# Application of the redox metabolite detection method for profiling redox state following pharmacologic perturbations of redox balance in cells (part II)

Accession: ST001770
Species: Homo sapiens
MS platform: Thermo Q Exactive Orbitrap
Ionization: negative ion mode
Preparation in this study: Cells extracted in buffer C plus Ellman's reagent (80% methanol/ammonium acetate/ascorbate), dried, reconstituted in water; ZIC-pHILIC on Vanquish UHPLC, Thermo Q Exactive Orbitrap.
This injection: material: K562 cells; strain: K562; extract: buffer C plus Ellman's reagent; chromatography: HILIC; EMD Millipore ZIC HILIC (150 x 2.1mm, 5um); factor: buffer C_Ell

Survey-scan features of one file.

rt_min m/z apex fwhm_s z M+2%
4.75 229.135 1.8e6 7 - -
4.77 228.127 1.0e7 8 1 -
4.77 243.081 1.8e6 5 - -
4.79 307.112 1.4e7 11 1 -
4.80 164.072 3.9e7 13 1 -
4.80 167.005 2.1e6 17 - -
4.80 174.099 1.9e6 11 - -
4.80 416.948 1.7e6 52 - -
4.80 184.961 1.6e6 11 - -
4.80 335.017 1.6e6 12 - -
4.80 147.045 1.5e6 8 - -
4.80 813.927 1.3e6 30 - -
4.80 281.249 1.0e6 67 - -
4.84 426.937 1.5e6 17 - -
4.91 166.018 1.6e6 8 - -
4.93 561.992 1.6e6 11 1 -
4.95 812.924 3.4e6 36 - -
4.95 181.051 2.3e6 15 - -
4.98 273.998 1.2e6 24 - -
4.98 255.233 1.0e6 80 - -
5.02 167.035 2.3e6 15 - -
5.05 199.018 2.2e6 23 - -
5.09 272.002 2.9e7 23 - -
5.09 364.989 3.7e6 30 - -
5.12 362.994 8.7e7 29 - -
5.12 275.013 7.6e7 29 - -
5.12 228.013 6.5e7 23 1 4
5.12 198.015 1.7e7 23 - -
5.12 277.009 3.2e6 30 - -
5.12 364.999 2.0e6 21 1 9
5.12 170.020 1.6e6 23 - -
5.14 269.039 3.6e6 21 1 4
5.16 273.006 4.3e6 21 - -
5.16 126.986 1.7e6 23 - -
5.16 319.003 1.6e6 23 - -
5.19 363.997 1.4e7 29 - -
5.19 276.017 9.8e6 29 1 5
5.19 245.015 8.2e6 28 1 -
5.19 217.021 1.9e6 30 - -
5.23 758.971 1.9e7 32 1 19
